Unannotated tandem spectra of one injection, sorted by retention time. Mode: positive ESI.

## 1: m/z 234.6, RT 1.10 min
66.3 50
119.8 66
151.7 54
165.7 65
178.6 55
195.6 55
198.6 100
216.6 51
216.6 55
234.6 99

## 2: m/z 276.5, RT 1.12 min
116.8 38
134.7 100
155.7 45
162.0 41
198.6 49
200.6 62
216.6 68
248.5 44
257.5 44
261.5 41

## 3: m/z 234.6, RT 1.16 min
62.7 48
132.7 60
143.7 50
156.7 43
162.2 59
198.6 95
199.6 42
216.6 44
232.6 42
234.6 100

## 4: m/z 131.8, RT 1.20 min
71.8 83
90.4 100
91.5 40
102.1 66
107.3 89
110.8 60
116.7 74
118.7 57
122.8 65
124.8 42

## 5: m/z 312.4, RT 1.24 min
214.6 53
238.5 48
240.5 50
245.5 48
258.5 70
260.5 51
276.5 74
290.4 49
294.5 100
312.4 93

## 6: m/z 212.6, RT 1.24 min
118.8 42
124.8 93
134.3 55
142.8 87
143.7 57
154.8 42
163.7 100
167.7 44
168.7 49
176.7 43

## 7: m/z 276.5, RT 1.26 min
136.7 37
138.5 100
152.7 35
182.8 41
195.6 37
198.6 44
209.6 35
212.6 36
216.6 35
234.6 57

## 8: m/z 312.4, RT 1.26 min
204.4 31
236.6 30
258.5 34
265.6 35
269.5 31
276.5 72
288.5 34
290.4 38
294.5 100
299.4 32

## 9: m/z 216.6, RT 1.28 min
84.8 57
116.8 61
134.7 88
136.7 68
159.7 100
163.7 56
170.7 53
180.7 51
192.8 61
200.6 58

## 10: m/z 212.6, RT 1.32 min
97.8 45
104.8 52
108.8 39
115.8 38
124.8 38
133.8 100
142.8 64
143.8 42
169.7 38
172.7 47

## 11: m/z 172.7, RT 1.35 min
115.8 34
116.7 40
120.8 34
124.8 38
125.8 26
134.7 39
138.7 53
152.7 35
156.7 100
170.7 28

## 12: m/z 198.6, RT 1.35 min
106.8 28
120.7 26
122.8 27
138.7 42
139.7 26
140.7 27
156.7 74
158.5 25
174.7 92
176.7 100

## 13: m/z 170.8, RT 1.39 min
47.8 32
88.8 31
115.8 39
116.3 29
116.7 40
126.8 36
129.8 36
134.7 100
143.7 32
152.7 28

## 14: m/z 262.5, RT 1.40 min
115.8 59
186.6 60
195.6 58
198.6 82
198.8 59
207.1 61
209.3 58
218.6 100
234.6 79
244.6 63

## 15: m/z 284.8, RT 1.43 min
108.9 62
130.8 100
156.2 89
198.6 47
218.6 55
222.6 75
228.5 55
234.6 80
244.5 67
272.5 62

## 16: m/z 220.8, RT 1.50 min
106.9 31
116.7 100
134.7 37
143.8 24
145.1 35
148.8 41
152.7 32
168.6 38
171.7 31
202.6 27

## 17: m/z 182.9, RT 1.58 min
48.5 44
88.8 46
101.8 46
106.8 86
115.8 79
117.9 47
124.8 87
142.8 100
154.7 50
155.7 54

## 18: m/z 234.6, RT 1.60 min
109.9 50
124.8 35
125.7 34
166.7 38
168.7 34
170.7 39
174.7 44
196.6 35
216.6 34
234.6 100

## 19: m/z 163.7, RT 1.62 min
88.8 100
89.3 60
97.8 55
98.8 53
115.8 76
124.8 92
125.3 54
142.8 85
147.2 51
159.8 71

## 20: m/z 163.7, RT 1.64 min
97.8 54
107.8 31
113.8 32
123.3 31
124.8 41
133.8 38
134.7 29
136.3 33
142.8 100
143.8 29

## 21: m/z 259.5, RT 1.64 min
114.8 47
115.8 44
125.3 45
157.7 48
198.6 45
200.6 51
218.6 47
224.6 48
234.6 100
236.6 45

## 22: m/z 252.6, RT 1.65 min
57.7 19
97.8 18
158.7 21
172.6 21
198.6 47
216.6 35
234.6 100
235.6 24
236.6 21
252.6 30

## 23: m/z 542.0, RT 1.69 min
319.4 47
347.9 54
370.0 43
378.3 37
380.3 45
391.7 49
399.8 52
428.2 100
440.4 38
526.9 56

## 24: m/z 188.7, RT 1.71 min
101.8 38
106.8 69
118.7 43
124.8 43
134.7 40
140.8 100
142.7 47
152.7 41
156.7 68
174.7 47

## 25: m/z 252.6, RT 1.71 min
145.7 35
162.4 37
198.6 100
212.5 31
216.6 60
217.6 30
218.6 33
234.6 40
236.6 37
236.6 50

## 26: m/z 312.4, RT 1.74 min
130.0 53
198.1 51
228.5 47
243.5 66
259.5 48
263.5 48
267.5 51
276.4 48
276.5 100
294.5 93

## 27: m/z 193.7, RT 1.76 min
132.7 53
134.7 77
138.7 59
149.8 52
152.7 100
159.7 44
170.7 73
174.7 69
178.6 53
188.7 49

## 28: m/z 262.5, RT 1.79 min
164.7 68
164.7 54
194.7 59
200.6 49
202.6 57
202.6 100
216.6 79
234.6 75
239.6 54
244.5 53

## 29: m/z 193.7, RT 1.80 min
67.7 50
116.7 71
134.7 92
136.8 42
152.7 100
156.7 46
158.7 74
159.7 53
170.7 50
172.7 45

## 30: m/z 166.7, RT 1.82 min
116.7 35
117.8 52
124.8 100
125.3 60
125.8 49
133.1 14
134.2 64
134.9 49
145.1 18

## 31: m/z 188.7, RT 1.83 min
50.6 56
100.8 47
122.8 49
123.8 100
130.8 39
134.7 64
140.7 50
156.7 50
170.7 39
174.7 43

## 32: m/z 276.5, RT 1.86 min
152.7 100
157.8 48
182.7 48
198.6 81
198.6 52
200.6 45
208.1 61
212.6 55
234.6 70
252.5 48

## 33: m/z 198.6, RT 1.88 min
69.7 21
116.8 33
120.8 23
122.8 26
134.7 28
138.7 23
139.7 37
140.7 34
156.7 100
174.7 89

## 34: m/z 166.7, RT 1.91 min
105.8 40
116.7 38
126.3 54
132.9 25
133.8 69
134.7 100
143.8 58
143.9 33
144.7 23
159.7 55

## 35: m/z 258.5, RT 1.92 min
111.9 46
133.8 52
168.0 53
174.7 52
175.7 52
198.6 47
234.6 100
236.6 57
252.5 70
254.6 46

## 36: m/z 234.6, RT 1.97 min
125.7 48
133.8 44
139.2 40
140.7 50
150.7 38
186.6 37
216.6 44
217.6 44
234.5 45
234.6 100

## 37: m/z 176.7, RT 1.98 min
106.2 29
120.8 33
135.0 27
138.7 85
140.7 31
149.8 31
156.7 93
157.7 29
158.7 29
174.7 100

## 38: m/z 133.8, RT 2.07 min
75.9 38
77.4 26
106.8 36
115.8 40
116.3 39
116.7 100
120.7 29
124.8 40
133.6 42
133.8 88

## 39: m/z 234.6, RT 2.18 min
58.1 66
117.7 52
118.3 54
125.3 50
138.7 51
155.7 51
162.3 52
176.7 54
198.6 100
234.6 62

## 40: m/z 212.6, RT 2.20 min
88.8 38
106.8 44
124.8 43
133.8 100
134.8 55
138.2 53
142.8 74
143.8 45
175.7 45
212.6 41

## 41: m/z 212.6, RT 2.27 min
104.8 69
106.8 77
115.8 82
120.8 91
124.8 100
125.3 63
133.8 96
142.8 69
156.7 44
169.7 40

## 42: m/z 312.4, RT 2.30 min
59.8 32
71.8 35
143.8 24
196.6 27
230.6 28
242.0 36
258.5 93
276.5 53
294.5 100
296.4 35

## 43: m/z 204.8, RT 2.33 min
126.8 53
134.7 42
138.7 100
139.9 44
149.7 43
151.7 53
156.7 50
164.7 48
174.7 78
178.6 54

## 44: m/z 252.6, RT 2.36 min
64.0 31
103.9 32
127.9 35
198.6 69
199.6 31
216.6 70
229.6 30
234.6 100
235.6 85
252.5 39

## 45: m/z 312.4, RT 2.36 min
89.4 42
141.8 40
214.5 46
251.5 100
253.5 46
261.5 50
263.5 52
271.6 40
283.0 62
294.4 64

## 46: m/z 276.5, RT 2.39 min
116.7 100
163.7 45
173.7 54
198.6 65
198.6 50
200.6 51
210.6 41
216.6 46
221.6 49
230.5 41

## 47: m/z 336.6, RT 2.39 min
118.9 47
214.1 51
224.7 45
224.8 53
264.4 58
272.4 60
285.5 49
290.9 61
291.4 100
294.7 45

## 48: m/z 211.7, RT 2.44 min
106.8 20
124.8 42
125.3 24
133.8 100
134.8 19
142.8 36
150.7 20
163.7 22
170.7 21
182.6 19

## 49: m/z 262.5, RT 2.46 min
74.1 31
104.5 30
148.8 45
179.9 33
199.6 35
218.6 33
234.6 100
234.6 33
238.5 32
252.6 33

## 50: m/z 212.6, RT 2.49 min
106.8 100
115.8 55
116.3 29
124.8 57
126.8 26
133.8 26
133.9 29
140.8 26
142.8 45
155.7 30

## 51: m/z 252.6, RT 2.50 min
103.9 28
126.3 27
181.6 28
198.6 60
216.6 74
234.6 100
235.6 32
236.6 37
239.6 28
252.5 57

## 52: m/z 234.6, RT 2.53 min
106.8 41
110.9 52
168.7 34
180.6 37
184.7 35
198.6 68
199.6 38
200.6 42
209.6 37
234.6 100

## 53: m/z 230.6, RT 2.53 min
133.8 51
140.7 53
151.2 42
152.7 50
186.6 80
191.6 61
192.7 44
192.7 49
195.6 46
212.6 100

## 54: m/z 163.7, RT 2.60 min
88.8 43
89.3 55
106.8 100
120.7 28
124.8 51
125.8 37
133.8 53
134.7 50
145.7 43
152.7 48

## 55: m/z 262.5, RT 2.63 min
58.7 41
120.8 42
120.9 43
124.8 63
190.2 48
200.6 47
200.6 44
244.5 100
245.5 42
245.6 46

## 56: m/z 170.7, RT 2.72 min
57.9 42
106.8 100
115.8 39
120.8 42
129.8 42
134.7 63
137.7 45
142.8 40
144.8 42
154.7 58

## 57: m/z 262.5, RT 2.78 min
56.2 40
97.3 41
135.2 45
143.7 54
184.7 40
209.6 53
212.6 41
216.6 100
234.6 57
236.5 46

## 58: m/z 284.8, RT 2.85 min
146.8 51
155.8 51
166.2 63
178.6 49
185.6 51
195.1 60
198.6 100
216.0 51
262.5 51
270.5 59

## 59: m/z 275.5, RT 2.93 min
76.0 19
117.5 19
198.6 36
199.0 18
222.6 19
231.6 29
234.6 100
238.5 19
245.5 23
271.0 18

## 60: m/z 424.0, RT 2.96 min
119.9 100
169.8 44
188.8 48
212.8 40
288.4 43
291.9 57
292.4 43
316.4 42
355.5 54
364.6 42

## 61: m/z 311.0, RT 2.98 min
92.9 33
166.8 31
194.6 32
223.4 35
229.8 31
246.0 49
258.5 33
276.5 100
277.1 34
294.4 42

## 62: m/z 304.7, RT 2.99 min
108.9 42
111.8 63
134.3 51
191.7 47
193.7 47
194.6 100
205.7 42
212.6 47
262.0 43
263.5 67

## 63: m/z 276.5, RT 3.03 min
51.5 47
76.9 41
128.8 43
162.7 100
162.8 45
191.6 47
198.6 96
218.6 39
234.6 78
236.6 58

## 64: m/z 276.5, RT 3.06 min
134.7 73
152.7 75
198.6 79
210.6 45
216.6 44
218.6 42
220.5 52
234.6 100
236.6 81
252.6 44

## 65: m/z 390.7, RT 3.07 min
165.8 58
197.8 49
219.7 61
282.5 56
299.1 54
299.4 48
304.4 48
327.8 56
354.3 100
372.3 49

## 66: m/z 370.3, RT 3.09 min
218.7 40
231.1 44
232.5 47
243.5 55
252.5 39
263.5 37
288.9 41
312.6 44
336.4 53
354.3 100

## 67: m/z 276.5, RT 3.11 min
84.3 44
102.9 46
116.7 40
133.8 43
137.8 41
198.6 100
216.6 54
218.6 48
234.6 66
235.6 53

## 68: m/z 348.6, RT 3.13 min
152.8 19
212.3 20
270.5 26
276.5 28
299.4 21
299.9 26
314.0 19
316.4 20
320.4 21
348.6 100

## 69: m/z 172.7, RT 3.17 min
64.1 25
88.8 24
115.8 30
117.1 34
120.7 25
134.7 100
136.7 34
138.7 82
150.0 25
156.7 66

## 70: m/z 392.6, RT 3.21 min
53.0 35
148.8 74
226.7 40
250.5 46
284.7 36
302.8 35
308.4 36
320.9 38
342.8 36
392.6 100

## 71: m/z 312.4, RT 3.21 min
208.1 49
214.6 49
254.0 51
260.5 50
261.5 48
272.5 50
276.5 66
278.5 100
290.9 51
294.4 96

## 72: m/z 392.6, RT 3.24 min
148.8 11
152.7 7
182.8 8
235.8 7
255.5 7
292.4 7
312.9 7
332.3 7
374.6 7
392.6 100

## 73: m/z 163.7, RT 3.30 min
88.8 43
97.8 42
98.3 30
101.9 34
116.7 30
124.8 38
133.8 100
134.7 44
142.8 31
146.8 34

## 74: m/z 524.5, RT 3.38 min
198.8 46
223.6 41
341.6 47
375.3 38
383.2 45
403.8 39
412.5 47
412.6 47
412.6 49
524.5 100

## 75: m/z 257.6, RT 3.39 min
119.9 54
161.6 51
176.6 58
198.6 63
208.6 55
221.6 61
231.6 65
234.6 78
235.6 54
236.6 100

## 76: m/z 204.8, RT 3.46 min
116.8 37
118.8 37
120.8 50
120.8 42
133.8 43
138.7 100
143.7 34
172.2 39
174.7 45
180.7 41

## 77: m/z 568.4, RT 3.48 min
230.7 16
310.6 16
382.3 21
404.3 16
416.6 15
430.5 19
441.7 19
453.3 24
506.0 17
568.4 100

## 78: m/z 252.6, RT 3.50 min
145.3 46
170.8 42
177.6 46
198.6 100
208.1 48
211.8 44
216.6 96
230.6 42
234.6 98
252.6 51

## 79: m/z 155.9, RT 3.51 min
88.8 45
89.3 48
97.8 61
106.8 57
116.8 43
116.8 53
120.8 79
133.8 100
142.8 55
143.2 42

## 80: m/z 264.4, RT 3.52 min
48.8 28
93.9 28
164.8 32
169.8 27
172.7 33
177.8 32
185.6 30
204.8 100
244.5 54
251.5 29

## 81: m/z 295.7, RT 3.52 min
85.2 52
170.7 42
172.7 49
204.8 100
230.1 44
233.5 49
261.0 49
273.0 51
276.5 46
282.5 54

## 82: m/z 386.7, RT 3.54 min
104.9 30
128.9 28
177.9 35
204.8 100
234.6 33
269.5 27
291.4 32
299.4 30
318.9 28
329.4 33

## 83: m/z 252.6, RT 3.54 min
77.9 44
104.8 50
140.6 51
198.6 97
206.3 47
216.6 48
234.6 100
235.6 72
236.6 75
252.5 91

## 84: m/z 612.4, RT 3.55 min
107.8 12
119.9 18
132.9 13
146.8 15
293.0 12
389.7 13
435.2 14
461.0 13
612.4 100
612.4 13

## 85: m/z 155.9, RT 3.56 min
88.8 33
106.8 83
110.9 33
116.7 47
117.3 40
124.8 39
133.8 100
134.3 41
142.8 48
152.7 35

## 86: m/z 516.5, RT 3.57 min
115.1 26
213.5 23
214.8 45
218.8 26
285.7 100
286.7 26
287.5 23
372.8 36
396.7 30
467.2 24

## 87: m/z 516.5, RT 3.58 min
163.1 12
164.3 13
204.8 12
214.8 79
271.9 12
285.7 100
286.7 45
324.4 12
375.8 21
386.0 14

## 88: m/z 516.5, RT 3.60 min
53.6 15
128.9 17
214.8 77
215.8 17
285.7 100
336.6 27
336.6 19
376.3 18
506.7 18
516.5 17

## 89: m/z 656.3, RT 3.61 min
102.4 14
132.9 10
176.8 10
342.3 12
400.4 11
425.1 12
456.5 10
653.8 11
656.3 100
656.4 12

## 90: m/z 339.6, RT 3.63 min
161.3 79
185.2 93
232.1 100
269.5 93
294.4 85
297.4 84
320.4 75
327.4 85
336.6 79
337.6 76

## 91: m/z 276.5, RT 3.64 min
101.0 23
134.7 31
140.7 23
158.5 24
170.7 22
198.6 48
216.6 43
222.6 24
234.6 100
255.9 24

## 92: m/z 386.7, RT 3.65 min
87.9 11
172.9 11
177.8 20
204.8 16
204.8 100
205.8 36
260.5 13
287.2 15
289.6 10
333.9 15

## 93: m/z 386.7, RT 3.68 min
75.3 4
124.6 5
148.1 4
168.6 4
177.8 21
204.8 100
205.8 15
224.5 4
276.5 4
298.6 5

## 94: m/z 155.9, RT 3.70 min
88.8 55
97.8 49
106.8 96
115.8 53
116.7 58
116.8 52
125.0 46
133.8 91
134.7 52
142.8 100

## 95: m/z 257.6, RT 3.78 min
92.7 60
122.0 47
183.7 46
198.6 48
200.6 46
200.6 59
216.6 44
216.6 51
234.6 100
250.5 45

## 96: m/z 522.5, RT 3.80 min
224.8 36
312.0 39
336.6 38
346.7 42
389.2 40
394.9 42
402.6 36
425.2 43
522.4 51
522.5 100

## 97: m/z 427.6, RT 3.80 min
143.8 21
164.7 16
203.8 15
210.3 17
307.9 18
342.2 15
359.3 22
409.2 15
424.5 30
427.5 100

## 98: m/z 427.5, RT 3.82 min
125.9 41
165.8 36
245.0 40
272.5 36
321.4 35
340.4 41
356.3 39
366.3 33
427.5 100
427.6 35

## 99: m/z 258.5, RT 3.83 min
111.8 40
130.9 37
136.7 38
152.7 37
189.8 37
193.1 45
195.6 33
200.6 100
222.6 32
236.6 35

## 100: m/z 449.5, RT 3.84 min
121.9 20
127.9 22
165.8 28
264.8 22
375.6 22
380.2 20
406.2 20
414.2 29
432.2 20
449.5 100

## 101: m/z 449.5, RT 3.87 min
177.8 13
209.8 13
279.8 13
323.6 16
324.4 13
415.2 17
423.4 13
429.2 14
447.0 13
449.5 100

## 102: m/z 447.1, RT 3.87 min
123.9 92
165.8 73
301.1 100
341.8 63
362.3 73
380.4 63
381.3 69
399.1 69
438.2 64
444.5 77

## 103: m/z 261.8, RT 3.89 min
159.8 60
160.8 57
165.3 56
198.6 73
200.9 72
201.6 60
218.5 55
230.6 100
234.6 59
236.6 96

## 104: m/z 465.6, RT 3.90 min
114.9 49
150.8 48
157.8 100
185.1 52
224.8 48
321.8 59
358.7 61
411.6 81
434.2 64
446.5 60

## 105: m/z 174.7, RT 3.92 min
57.4 53
61.7 45
115.8 47
133.8 44
138.7 69
142.8 47
153.8 48
156.7 79
157.7 48
174.7 100

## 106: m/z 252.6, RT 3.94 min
65.0 35
122.3 37
136.9 36
146.7 37
193.6 34
198.6 51
216.6 53
234.6 100
248.6 71
252.6 52

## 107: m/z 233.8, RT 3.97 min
101.8 51
110.7 55
114.8 53
131.4 57
168.7 43
176.7 43
180.6 72
182.0 41
185.9 100
218.6 42

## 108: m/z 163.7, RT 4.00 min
98.8 44
101.8 40
114.8 47
115.8 59
124.8 100
125.3 44
132.8 41
133.8 58
148.7 47
152.7 42

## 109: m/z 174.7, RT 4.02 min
45.5 33
52.2 29
122.8 28
138.7 100
140.7 34
142.8 35
150.7 30
154.7 29
156.7 69
174.7 31

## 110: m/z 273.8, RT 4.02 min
91.2 40
130.9 53
134.7 38
149.9 47
198.6 64
216.6 45
224.5 40
231.8 40
233.6 55
234.6 100

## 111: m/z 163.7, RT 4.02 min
83.8 49
113.9 46
115.8 47
123.9 39
124.8 48
133.8 100
134.7 40
145.7 48
149.3 46
161.7 46

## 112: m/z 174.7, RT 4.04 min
88.8 35
106.8 34
116.7 43
124.8 32
133.8 34
134.8 32
138.7 51
146.8 34
156.7 47
174.7 100

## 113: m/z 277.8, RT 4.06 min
109.0 16
131.9 42
161.9 24
185.9 100
198.6 17
216.6 18
218.6 27
229.8 28
234.6 35
252.6 21

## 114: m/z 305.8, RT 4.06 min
124.8 52
155.8 49
177.7 49
214.6 47
231.5 50
243.8 100
244.8 50
247.0 48
258.7 48
269.5 51

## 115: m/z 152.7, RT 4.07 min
55.3 33
64.9 35
101.9 40
116.7 100
117.5 29
124.8 51
134.7 75
135.7 31
142.7 39
152.7 75

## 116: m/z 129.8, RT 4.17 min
77.6 5
108.7 41
116.7 100
125.4 44

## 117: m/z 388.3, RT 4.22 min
149.8 35
261.6 31
271.2 47
282.4 34
301.9 38
324.4 33
372.3 38
386.6 57
388.5 39
388.6 100

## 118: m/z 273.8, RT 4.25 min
134.9 79
145.8 43
158.9 46
193.6 45
194.3 46
198.6 100
203.6 45
212.6 48
216.6 71
234.6 62

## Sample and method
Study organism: Bryozoans and Tunicates
Mass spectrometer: maXis
Study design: Benthic interaction samples (mostly bryozoans and tunicates) were collected from ARMS plates in Moorea.
Preparation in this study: Extracted with ethyl acetate and methanol; UPLC-MS/MS on a Bruker maXis qTOF.
Extract: ethyl acetate and methanol
Setting: ARMS plates, Moorea, Pacific Ocean
Method: UPLC-MS/MS qTOF maXis
Dataset: Moorea Interactions 2014 UPLC-MS/MS qTOF Maxis
